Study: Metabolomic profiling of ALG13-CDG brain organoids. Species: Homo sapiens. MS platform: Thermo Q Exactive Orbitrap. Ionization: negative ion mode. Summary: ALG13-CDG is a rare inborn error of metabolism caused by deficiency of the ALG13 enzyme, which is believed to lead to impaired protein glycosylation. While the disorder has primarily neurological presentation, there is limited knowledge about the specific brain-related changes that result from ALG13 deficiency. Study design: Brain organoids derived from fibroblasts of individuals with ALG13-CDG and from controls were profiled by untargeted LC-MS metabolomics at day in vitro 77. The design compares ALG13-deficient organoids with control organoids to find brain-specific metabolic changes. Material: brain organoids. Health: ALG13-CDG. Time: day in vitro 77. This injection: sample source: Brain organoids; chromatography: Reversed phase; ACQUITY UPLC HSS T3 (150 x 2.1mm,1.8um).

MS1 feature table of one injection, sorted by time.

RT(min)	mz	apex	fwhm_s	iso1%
0.96	605.023	7.9e5	2	-
0.96	563.987	7.7e5	3	-
0.96	515.023	5.5e5	2	-
0.97	447.035	1.4e7	5	18
0.97	127.001	8.0e6	22	-
0.97	529.039	4.0e6	3	20
0.97	545.013	2.0e6	6	18
0.97	209.004	2.0e6	22	-
0.97	611.042	1.9e6	4	25
0.97	299.002	1.6e6	7	25
0.97	627.016	1.6e6	6	17
0.97	693.044	1.1e6	5	38
0.97	642.991	7.9e5	9	-
0.97	415.954	7.3e5	5	-
0.98	463.009	4.6e6	7	19
0.98	291.007	3.5e6	21	-
0.98	381.005	2.8e6	7	-
0.98	709.018	1.2e6	5	29
0.98	383.003	7.4e5	7	-
0.98	791.021	7.1e5	5	37
0.98	724.993	6.0e5	7	24
0.99	806.995	5.6e5	6	31
1.02	478.984	1.1e6	9	-
1.02	560.988	7.8e5	8	-
1.03	141.014	1.5e6	6	-
1.03	978.018	5.5e5	10	34
1.05	697.998	6.5e5	7	28
1.05	155.033	5.9e5	15	-
1.06	306.981	1.2e6	21	-
1.06	619.021	6.9e5	18	-
1.06	959.975	5.7e5	6	74
1.07	418.974	1.0e7	10	11
1.07	238.994	8.1e6	17	7
1.07	336.970	5.0e6	11	8
1.07	895.015	3.6e6	10	23
1.07	910.988	3.6e6	9	31
1.07	598.955	3.0e6	7	17
1.07	373.010	2.6e6	20	13
1.07	762.959	2.4e6	7	22
1.07	516.952	2.1e6	7	17
